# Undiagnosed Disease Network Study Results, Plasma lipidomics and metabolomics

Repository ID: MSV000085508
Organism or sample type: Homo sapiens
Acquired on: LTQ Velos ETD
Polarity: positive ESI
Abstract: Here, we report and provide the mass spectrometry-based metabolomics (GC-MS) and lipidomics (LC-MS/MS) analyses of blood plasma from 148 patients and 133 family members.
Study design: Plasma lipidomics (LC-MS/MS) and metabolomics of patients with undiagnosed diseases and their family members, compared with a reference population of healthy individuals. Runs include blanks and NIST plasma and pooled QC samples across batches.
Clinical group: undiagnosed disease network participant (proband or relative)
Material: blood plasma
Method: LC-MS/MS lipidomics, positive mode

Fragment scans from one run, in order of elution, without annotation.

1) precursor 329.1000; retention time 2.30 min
311.0830 [100] 297.0366 [63]
283.1605 [36] 252.9927 [26]
271.0442 [23] 269.0985 [23]
310.1179 [20] 293.1154 [18]
312.1610 [18] 301.2047 [17]
285.1158 [16] 268.1268 [16]
284.2329 [11] 255.0791 [11]
251.0528 [10] 157.0069 [9]
223.0947 [8] 222.2292 [8]
252.2333 [7] 287.1118 [7]
197.1355 [6] 247.1644 [6]
261.1718 [6] 89.0834 [6]
257.0200 [5] 237.1283 [5]
227.1454 [5] 195.0449 [5]

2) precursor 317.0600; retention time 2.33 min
299.0125 [100] 271.0654 [50]
289.0330 [40] 282.2238 [19]
300.0890 [10] 270.2892 [7]
255.1771 [5] 281.3073 [5]
119.0556 [5] 257.1446 [5]
285.2038 [5] 242.0860 [4]
151.1334 [4] 258.2749 [4]
261.2261 [3] 224.0678 [3]
245.1094 [3] 289.9688 [3]
287.7521 [3] 207.2032 [3]
254.2793 [3] 213.1532 [2]
163.0237 [2] 241.0790 [2]
211.1949 [2] 205.1089 [2]
272.2157 [2]

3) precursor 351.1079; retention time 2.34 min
192.0958 [100] 171.1201 [83]
193.1016 [76] 211.1342 [52]
307.0229 [49] 210.1287 [48]
164.1230 [44] 163.1170 [40]
191.0895 [26] 263.0333 [25]
304.3146 [25] 172.1228 [19]
217.0277 [18] 115.0937 [14]
303.3091 [12] 305.3209 [12]
235.0391 [11] 165.1288 [11]
194.1071 [10] 143.0889 [9]
133.1036 [9] 162.1101 [9]
261.0185 [8] 134.0905 [7]
133.0841 [7] 201.0449 [5]
135.0849 [5] 139.0793 [4]

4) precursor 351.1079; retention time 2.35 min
211.0811 [100] 333.2968 [79]
210.0660 [66] 332.2932 [53]
305.2582 [27] 304.3452 [26]
331.2982 [24] 171.0245 [21]
218.2013 [20] 219.1511 [19]
171.9928 [15] 307.0591 [13]
164.0514 [13] 303.2398 [9]
293.2134 [8] 291.1688 [8]
319.1126 [8] 192.0831 [6]
144.1201 [6] 263.1726 [5]
193.1187 [5] 220.1552 [4]
267.0434 [4] 231.1861 [4]
315.3352 [4] 309.0326 [4]
330.3134 [4] 306.0622 [4]

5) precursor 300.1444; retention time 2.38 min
283.1117 [100] 282.1374 [25]
272.1721 [4] 194.9543 [4]
268.1429 [3] 256.1375 [3]
199.1438 [2] 236.1996 [2]
264.1082 [2] 254.2265 [2]
265.1911 [2]

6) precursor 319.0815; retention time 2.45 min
155.0611 [100] 191.0152 [89]
256.0970 [58] 127.0543 [44]
302.1033 [44] 138.1543 [34]
110.0645 [33] 297.1740 [33]
273.1869 [32] 181.9588 [31]
115.8446 [30] 290.0651 [29]
176.0692 [27] 93.9962 [26]

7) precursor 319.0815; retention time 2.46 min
302.1404 [100] 301.1849 [91]
191.1726 [23] 273.2821 [20]
300.1534 [15] 291.2226 [15]
255.3198 [12] 109.1086 [10]
151.0561 [10] 275.1294 [8]
157.0999 [8] 231.1370 [8]
169.1424 [8] 261.0768 [7]
222.0213 [6] 287.1691 [6]
260.0835 [6] 284.1931 [5]
263.2641 [5] 189.2219 [5]
283.2531 [5] 165.1500 [4]
199.0941 [4] 185.1621 [4]
210.9805 [4] 290.2439 [4]
241.2422 [4] 303.2419 [3]

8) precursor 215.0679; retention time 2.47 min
118.9757 [100] 101.0308 [29]
83.0000 [18] 164.9148 [12]
97.0295 [9] 71.0992 [7]
137.0174 [5] 182.9919 [3]
197.1064 [3] 184.9834 [2]
89.1169 [2]

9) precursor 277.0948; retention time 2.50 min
259.1574 [100] 219.0902 [73]
244.9138 [73] 199.1584 [69]
213.0514 [34] 218.2327 [33]
217.0919 [20] 203.0543 [19]
260.1808 [18] 241.2043 [12]
171.1628 [10] 205.0538 [10]
172.1293 [10] 194.9856 [9]
231.2080 [9] 181.1100 [7]
189.0577 [7] 187.2211 [6]
221.0613 [5] 147.1599 [5]
135.0255 [5] 179.1717 [5]
201.0302 [5] 149.1447 [4]
165.0412 [4] 125.1135 [4]
119.0209 [4] 235.1061 [4]

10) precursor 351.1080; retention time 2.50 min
171.1200 [100] 186.9953 [80]
104.9922 [80] 192.0952 [34]
172.1230 [33] 210.1291 [26]
193.1006 [25] 143.0887 [23]
115.0936 [23] 163.1175 [20]
293.0891 [18] 293.1367 [14]
164.1237 [13] 211.1322 [12]
127.0159 [12] 191.0891 [11]
307.0220 [11] 263.1284 [10]
237.1111 [10] 291.1216 [9]
186.9114 [9] 98.9263 [8]
187.8830 [8] 181.1301 [7]
193.1912 [7]

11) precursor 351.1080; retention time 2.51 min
268.9647 [100] 333.2462 [45]
293.1134 [26] 291.1600 [24]
211.1444 [21] 171.1116 [18]
332.4015 [18] 210.2547 [16]
172.1125 [13] 218.1295 [12]
219.2358 [11] 263.2018 [10]
331.3168 [10] 307.0970 [7]
193.0321 [7] 319.2786 [6]
277.2750 [6] 233.9005 [6]
237.0822 [6] 179.0844 [6]
305.2667 [5] 249.1627 [5]
276.1029 [5] 267.7675 [5]
235.1313 [4] 204.9692 [4]
166.1396 [4] 323.1943 [3]

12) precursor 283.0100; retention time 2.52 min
132.9797 [100] 177.0366 [94]
89.0209 [62] 166.0090 [44]
265.1111 [24] 139.9579 [22]
239.1299 [18] 195.0099 [17]
221.0792 [15] 209.1315 [4]
241.1561 [3] 266.1214 [3]
225.1896 [3] 237.0831 [2]
251.1707 [2]

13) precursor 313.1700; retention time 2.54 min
295.2856 [100] 231.0110 [99]
253.2278 [96] 181.1089 [95]
197.0963 [81] 239.1714 [67]
255.0602 [63] 226.9699 [58]
281.1838 [54] 271.2008 [45]
268.9828 [40] 195.1150 [40]
225.1230 [36] 296.2522 [31]
254.2355 [30] 133.1212 [26]
267.2138 [21] 139.0537 [20]
144.9920 [19] 272.1177 [19]
237.2913 [17] 137.1226 [17]
176.1113 [17] 123.0280 [16]
193.1298 [16] 148.9954 [15]
109.0418 [13] 235.2776 [12]

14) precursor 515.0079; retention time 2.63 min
186.9956 [100] 268.9988 [49]
104.9922 [33]

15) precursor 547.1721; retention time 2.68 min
277.0948 [100] 293.0901 [88]
136.9403 [49] 202.9697 [32]
242.9620 [28] 226.9882 [19]
218.9438 [18] 284.9727 [16]
120.9663 [13] 128.9538 [7]
186.9960 [6] 300.9472 [5]
92.9713 [4] 144.9857 [4]
160.9598 [3] 256.9782 [3]
300.8657 [3] 104.9927 [3]
184.9771 [3] 149.1227 [2]
213.0090 [2] 193.8058 [2]
144.1712 [2] 138.8730 [2]
115.1545 [2] 140.8277 [2]

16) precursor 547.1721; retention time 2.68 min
293.0203 [100] 277.0269 [85]
488.8779 [60] 464.8599 [46]
502.8970 [28] 448.9651 [16]
382.9262 [14] 465.9989 [4]
529.2708 [4] 384.0670 [3]
530.1862 [3] 284.9992 [2]

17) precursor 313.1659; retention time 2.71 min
181.0837 [100] 271.1678 [96]
231.0974 [95] 192.0737 [66]
257.1745 [66] 272.2024 [61]
216.9292 [58] 98.1030 [53]
115.1540 [52]

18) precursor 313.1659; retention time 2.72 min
226.9763 [100] 268.9578 [51]
255.1030 [41] 231.1341 [35]
225.0880 [32] 181.0800 [32]
295.1771 [30] 280.8598 [28]
267.2820 [21] 253.0758 [20]
197.0878 [15] 196.1349 [10]
183.0479 [10] 208.9943 [9]
149.1544 [8] 135.0784 [7]
169.0056 [7] 296.1906 [6]
223.1377 [6] 272.0888 [6]
163.9305 [6] 159.1694 [5]
184.9220 [5] 249.2003 [5]
231.9337 [5] 123.1609 [5]
219.0914 [4] 271.1698 [4]

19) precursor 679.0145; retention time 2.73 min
268.9987 [100] 186.9955 [50]
104.9921 [12] 350.9183 [6]
268.9185 [4]

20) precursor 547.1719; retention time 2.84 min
293.1216 [100] 277.0991 [91]
466.1137 [19] 384.1800 [12]
529.2700 [12] 464.8459 [7]
530.2769 [5] 459.2722 [5]
489.2215 [5] 285.1160 [4]
287.9540 [3] 417.3015 [3]
457.3476 [2] 501.3190 [2]
341.2114 [2] 304.9170 [2]
278.1159 [2] 195.2211 [2]
503.0803 [2] 383.0158 [2]

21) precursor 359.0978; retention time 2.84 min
284.0067 [100] 342.0192 [74]
324.0565 [67] 277.0579 [51]
341.0015 [16] 283.0347 [15]
265.9621 [10] 282.0902 [5]
339.9280 [4] 285.0616 [4]
213.0564 [4] 227.0569 [3]
271.1015 [2] 323.0425 [2]
277.8486 [2] 312.1349 [2]

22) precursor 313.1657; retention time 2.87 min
253.3178 [100] 255.2168 [91]
295.2668 [80] 253.9515 [40]
195.1151 [30] 226.9752 [29]
277.2820 [27] 181.0773 [27]
208.9848 [22] 269.7744 [21]
183.2346 [21] 125.0901 [18]
231.1471 [17] 139.1523 [14]
165.0275 [13] 103.0866 [12]
267.3366 [12] 225.1312 [11]
239.0697 [9] 119.1119 [8]
281.2462 [6] 191.0649 [6]

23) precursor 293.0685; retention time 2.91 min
275.1513 [100] 101.0457 [22]
229.2407 [18] 203.1254 [17]
122.8861 [12] 143.0295 [11]
247.1973 [11] 205.1518 [10]
164.0472 [10] 218.8344 [8]
257.1283 [8] 163.1910 [8]
251.1300 [7] 261.3114 [7]
139.1452 [6] 265.3098 [6]
191.0509 [6] 250.2190 [6]
233.2271 [5] 194.1348 [5]
266.2486 [4] 195.0080 [4]
207.2641 [4] 140.9575 [4]
165.0010 [4] 158.9918 [4]
198.1782 [3] 179.0277 [3]

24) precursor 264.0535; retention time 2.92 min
184.0490 [100] 167.0303 [13]
205.9633 [11] 204.0024 [10]
148.9487 [7] 95.0390 [7]
124.0257 [7] 246.0252 [4]

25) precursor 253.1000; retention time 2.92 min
236.0707 [100] 253.0974 [48]
210.0915 [18] 208.0758 [16]
180.0808 [8]

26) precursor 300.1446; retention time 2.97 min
283.1494 [100] 282.2940 [28]
259.1796 [15] 241.1324 [13]
132.1766 [8] 257.2025 [6]
168.0536 [6] 268.0287 [5]
264.2562 [5] 277.2894 [4]
172.8511 [4] 255.2629 [4]
210.1826 [4] 203.1642 [3]
133.0860 [3] 208.9676 [3]
251.2346 [3] 109.1329 [3]
247.0889 [3] 213.0298 [3]
160.1217 [2] 198.1078 [2]
239.3008 [2] 153.1780 [2]
96.0609 [2] 211.1867 [2]
272.1784 [2]

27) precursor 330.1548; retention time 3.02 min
207.0338 [100] 313.0909 [32]
186.1187 [24] 312.2793 [21]
288.1977 [12] 297.1203 [8]
302.8271 [8] 295.0953 [7]
272.1275 [7] 311.3105 [7]
268.3357 [7] 258.1621 [7]
271.1958 [6] 245.1113 [5]
298.1464 [5] 269.2484 [5]
270.0756 [5] 181.0085 [5]
229.1290 [5] 145.0637 [4]
223.0825 [4] 259.0869 [4]
207.9012 [4] 289.0374 [4]
290.0659 [4] 320.8216 [4]
197.0993 [4] 132.8306 [4]

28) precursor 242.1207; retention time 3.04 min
225.2047 [100] 182.1142 [43]
196.1416 [33] 209.8931 [27]
205.1872 [23] 167.2096 [20]
212.9759 [12] 201.0690 [12]
181.1706 [11] 155.2027 [11]
123.0870 [11] 183.1266 [8]
123.9213 [7] 144.9305 [7]
166.0778 [7] 114.0098 [7]
110.0217 [7] 149.9769 [6]
156.8112 [6] 185.8575 [6]
102.1248 [5] 137.9995 [5]
88.0974 [5] 111.1281 [5]
154.0141 [5] 97.1045 [5]
127.8899 [5] 167.8531 [5]

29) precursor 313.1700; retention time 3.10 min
271.1667 [100] 255.8894 [25]
229.9234 [23] 273.8964 [18]
181.0844 [17] 230.1404 [12]
272.1521 [11] 164.9305 [10]
254.1425 [8] 257.2454 [8]
255.1226 [7] 197.0768 [7]
290.8046 [7] 239.9251 [7]
161.8052 [6] 159.1135 [6]
192.0883 [6] 103.0775 [5]
164.8333 [5]

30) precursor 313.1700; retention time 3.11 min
255.1898 [100] 295.1933 [85]
253.1638 [38] 271.0650 [28]
281.2427 [27] 277.2766 [21]
239.0441 [20] 272.2582 [16]
153.1778 [14] 241.2376 [11]
296.1765 [11] 123.1068 [10]
207.2392 [10] 190.1756 [10]
267.3358 [9] 285.1512 [9]
181.1107 [8] 195.0535 [8]
135.0583 [7] 129.0636 [7]
221.1740 [7] 125.1381 [7]
97.1362 [7] 189.2391 [6]
250.1429 [6] 171.1830 [5]
256.0498 [5] 128.0374 [5]

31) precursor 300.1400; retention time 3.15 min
241.1406 [100] 283.1678 [90]
282.2481 [51] 268.3047 [11]
258.1644 [11] 153.8724 [10]
164.9481 [10] 212.1800 [10]
259.0555 [6] 264.0604 [6]
247.1531 [6] 244.2759 [6]
239.2410 [5] 237.1561 [5]
79.1113 [5] 114.0268 [5]
106.1234 [4] 218.0667 [4]
255.3227 [4] 128.1209 [4]
113.0602 [4] 240.1192 [3]
269.2880 [3] 266.0354 [3]
173.1154 [3] 168.1280 [3]
89.0704 [3] 264.9615 [3]

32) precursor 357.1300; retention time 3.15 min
264.0540 [100] 316.8583 [90]
326.8538 [48] 267.9684 [48]
184.0971 [26] 185.0811 [16]
224.0224 [14] 127.0390 [12]
282.0653 [9] 298.8466 [8]
167.0703 [6] 347.9078 [6]
227.9252 [6] 322.0986 [4]
317.8591 [4] 206.0117 [4]
197.0785 [4] 340.1060 [3]
186.9132 [3] 113.0599 [3]
237.9214 [3] 269.1340 [2]
188.9850 [2] 327.8546 [2]
268.9703 [2]

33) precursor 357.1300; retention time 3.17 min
281.9971 [100] 340.0515 [90]
322.1130 [79] 339.1461 [40]
264.1321 [20] 269.0345 [6]
325.2168 [6] 321.0729 [5]
283.2106 [5] 311.0860 [4]
297.1361 [4] 265.2618 [4]
209.0897 [4] 113.0922 [3]
224.0077 [3] 245.1984 [3]
171.0155 [3] 299.1166 [2]
298.2983 [2] 137.0334 [2]
312.8917 [2]

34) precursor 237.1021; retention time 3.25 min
219.0939 [100] 194.0581 [78]
104.0258 [54] 201.1234 [21]
177.1370 [18] 209.0797 [14]
179.1287 [13] 209.8382 [10]
195.0777 [10] 217.9802 [9]
220.0732 [9] 109.1344 [8]
132.0898 [8] 191.0736 [8]
139.0555 [8] 105.0962 [7]
181.1593 [7] 123.0434 [6]
170.9654 [5] 133.1376 [5]
205.1867 [5] 172.0695 [5]
208.1028 [5] 159.0944 [5]
149.1804 [4] 147.1758 [4]
137.0378 [4] 124.8899 [4]

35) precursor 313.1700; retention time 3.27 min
271.1668 [100] 229.9242 [17]
255.8894 [14] 272.1501 [14]
254.1408 [13] 230.1395 [12]
273.8945 [10] 111.0438 [10]
181.0838 [9] 239.9206 [8]
311.0174 [8] 109.1011 [6]
169.0876 [5] 295.1684 [5]
257.2475 [5] 164.9289 [5]
255.1267 [5] 129.0554 [5]
280.8093 [5] 213.1120 [5]
283.8911 [4] 223.0060 [4]
95.0856 [4] 185.0951 [4]
285.1495 [4] 123.0376 [3]
290.9466 [3] 99.8951 [3]

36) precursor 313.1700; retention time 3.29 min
295.2832 [100] 277.2643 [32]
271.2787 [25] 296.1946 [21]
255.1702 [21] 225.2339 [19]
281.2573 [17] 254.2379 [16]
257.2118 [16] 165.1156 [16]
190.1062 [15] 253.1014 [15]
239.1251 [14] 267.3156 [13]
157.1830 [12] 181.1347 [9]
272.2511 [9] 189.1678 [8]
123.1167 [8] 137.0736 [8]
284.9183 [7] 128.9919 [7]
139.0660 [7] 111.0567 [7]
91.0830 [6] 183.1550 [5]
231.0593 [5] 125.0892 [5]

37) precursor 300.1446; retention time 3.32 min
283.2755 [100] 169.1602 [40]
241.2088 [26] 198.1107 [25]
240.2219 [22] 207.1957 [15]
226.0989 [14] 257.1731 [14]
99.0859 [14] 264.9476 [11]
209.1718 [10] 242.9409 [9]
111.0517 [8] 253.9812 [8]
182.1919 [8] 268.1669 [7]
218.2477 [7] 230.1828 [7]
200.2001 [6] 272.1599 [6]
255.3154 [6] 199.0094 [5]
264.1679 [5] 204.1505 [5]
227.2093 [5] 127.0843 [5]
187.1931 [5] 258.0971 [5]

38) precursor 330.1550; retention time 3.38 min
207.0219 [100] 270.1544 [49]
313.1968 [25] 186.0535 [22]
312.1450 [19] 271.2657 [17]
145.0819 [12] 272.1315 [10]
269.2484 [9] 258.0335 [8]
295.1866 [7] 268.3228 [6]
84.9906 [5] 165.0952 [5]
244.9571 [5] 284.0639 [5]
311.2238 [4] 201.2309 [4]
253.0625 [4] 249.2585 [3]
286.2094 [3] 251.1770 [3]
298.1749 [3] 189.2296 [3]
286.9432 [3] 231.1056 [3]
169.2105 [3] 288.0254 [3]

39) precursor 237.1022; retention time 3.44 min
219.1337 [100] 194.0614 [55]
104.0521 [46] 177.2091 [14]
201.1966 [13] 105.0800 [11]
195.1204 [10] 179.1934 [10]
210.0011 [10] 220.2785 [9]
209.0946 [8] 205.1611 [7]
218.2485 [7] 109.0588 [6]
163.0924 [6] 159.0888 [5]
161.1046 [5] 191.1526 [5]
149.0641 [4] 123.0757 [4]
193.0447 [3] 160.1660 [3]
227.9935 [3] 181.2001 [3]
167.1155 [3] 125.1271 [2]
183.1642 [2] 172.1179 [2]

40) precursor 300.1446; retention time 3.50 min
283.1242 [100] 282.1964 [72]
254.3152 [33] 124.0485 [16]
167.9774 [15] 168.9991 [14]
272.2117 [12] 255.2729 [11]
163.1609 [11] 114.1558 [11]
152.9460 [10] 93.0526 [8]
132.0899 [8] 242.1078 [7]
265.2361 [6] 246.1363 [6]
202.2250 [6] 256.0967 [5]
195.0711 [5] 250.2159 [5]
121.8429 [4] 268.2154 [4]
199.0353 [4] 186.0889 [3]
258.8619 [3] 285.2843 [3]
249.2670 [2] 133.0100 [2]

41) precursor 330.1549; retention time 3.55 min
207.1894 [100] 271.2160 [67]
312.3222 [25] 186.0805 [16]
272.2282 [15] 313.3020 [13]
85.0919 [12] 245.0442 [9]
302.9314 [8] 169.1659 [6]
268.2599 [6] 165.0339 [5]
124.0876 [5] 183.2112 [5]
144.9630 [5] 224.9362 [5]
252.1520 [4] 254.1450 [4]
241.1017 [3] 256.3059 [3]
286.9638 [3] 294.2639 [3]
194.1591 [3] 275.7533 [3]
288.2029 [2] 73.0835 [2]
311.3410 [2] 285.2425 [2]

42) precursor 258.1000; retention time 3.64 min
241.1124 [100] 226.2395 [53]
184.1111 [23] 171.1052 [21]
212.0285 [19] 160.1368 [17]
200.0419 [13] 217.0991 [12]
195.1657 [9] 213.8483 [8]
198.1390 [7] 98.9158 [7]
178.8109 [6] 174.9583 [6]
126.1349 [5] 168.1126 [5]
130.1286 [4] 162.1259 [4]
197.0891 [3] 116.0415 [3]
134.0292 [3] 189.9271 [3]
125.0952 [3] 103.0851 [3]
144.1050 [2] 141.1081 [2]
215.1860 [2] 209.2340 [2]

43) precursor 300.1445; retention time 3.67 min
282.2203 [100] 283.2230 [99]
265.1958 [20] 169.1129 [19]
165.0826 [15] 168.1551 [11]
259.0326 [11] 238.2593 [9]
254.1955 [9] 128.1652 [8]
157.0108 [8] 243.8567 [7]
258.0974 [7] 207.8825 [7]
196.1177 [7] 137.0775 [7]
123.0351 [6] 255.1686 [6]
167.1567 [6] 106.0595 [6]
147.8304 [5] 211.9340 [5]
277.0814 [5] 126.1614 [5]
260.2885 [4] 114.0955 [4]
240.1783 [4] 136.0285 [4]

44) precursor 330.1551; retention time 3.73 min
207.0482 [100] 271.1944 [55]
313.1908 [31] 186.1281 [28]
254.1151 [25] 312.2128 [22]
253.1201 [18] 85.1023 [17]
311.2860 [15] 272.2734 [11]
252.0591 [9] 284.1111 [9]
269.2523 [8] 289.0207 [7]
268.2244 [7] 145.0296 [7]
294.7783 [7] 165.1740 [7]
174.9510 [6] 285.3071 [6]
270.1339 [6] 98.9033 [6]
255.1231 [6] 123.0364 [4]
250.9720 [4] 320.7505 [4]
146.1290 [3] 121.0134 [3]

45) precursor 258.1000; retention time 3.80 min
226.2108 [100] 241.0540 [26]
240.1157 [15] 198.9444 [3]
201.1971 [3] 142.1323 [3]
200.0574 [2] 185.1849 [2]

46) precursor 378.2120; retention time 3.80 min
354.9229 [100] 336.9128 [25]
364.9185 [21] 328.8402 [14]
355.9251 [10] 256.8898 [9]
318.9017 [7] 338.8368 [6]
138.9928 [6] 338.0314 [4]
360.1118 [3] 144.0640 [3]
148.9879 [2] 308.9546 [2]
365.9218 [2] 337.9125 [2]

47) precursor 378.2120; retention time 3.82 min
360.1887 [100] 361.0795 [60]
346.3238 [46] 336.8867 [42]
97.0519 [39] 113.0677 [30]
123.0591 [26] 114.9874 [25]
332.3198 [22] 248.1910 [21]
141.0131 [18] 318.9812 [14]
322.0587 [12] 368.7632 [12]
111.0755 [11] 101.0285 [11]
290.2700 [11] 254.1332 [11]
124.0374 [10] 98.9926 [10]
334.0634 [9] 109.1132 [9]
296.2735 [9] 356.0317 [9]
342.1492 [8] 171.0653 [8]
207.1902 [8] 97.9460 [8]

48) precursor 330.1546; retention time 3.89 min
207.0014 [100] 313.1286 [36]
253.9655 [33] 185.9960 [26]
252.8957 [16] 271.1691 [16]
252.0250 [15] 312.1630 [15]
272.0995 [14] 269.2401 [11]
311.1470 [10] 245.0924 [9]
187.0107 [6] 258.0558 [5]
230.9728 [5] 295.2597 [5]
144.9811 [5] 203.0470 [5]
178.0409 [4] 147.0022 [4]
169.1303 [4] 255.0713 [4]
209.1346 [4] 250.9259 [4]
275.0363 [3] 294.0024 [3]
124.1228 [3] 99.0004 [3]

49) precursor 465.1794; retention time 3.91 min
433.0497 [100] 387.1028 [66]
409.0005 [48] 447.2370 [6]
331.0712 [4] 377.0304 [3]
429.3076 [2]

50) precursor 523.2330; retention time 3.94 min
460.8205 [100] 442.8091 [60]
362.8401 [39] 465.1793 [17]
380.8484 [16] 387.1963 [14]
433.1567 [12] 294.3233 [11]
496.3169 [11] 172.8878 [10]
439.7172 [10] 384.7099 [9]
403.4565 [9] 137.1494 [9]
322.7675 [8] 214.2128 [8]
252.1387 [7]

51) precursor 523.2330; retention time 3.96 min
465.1302 [100] 505.3170 [30]
463.1369 [15] 506.2396 [10]
464.2489 [8] 403.1445 [8]
491.3457 [7] 425.2701 [6]
351.2137 [5] 487.5001 [5]
467.2118 [5] 449.1213 [4]
435.3995 [4] 481.8450 [4]
477.4380 [4] 337.3082 [4]
295.1622 [3] 355.2184 [3]
433.2989 [3] 365.2741 [3]
347.3873 [3] 485.2656 [3]
279.0119 [3] 393.1245 [3]
391.1740 [3] 479.3731 [3]
468.5491 [3] 263.0865 [3]
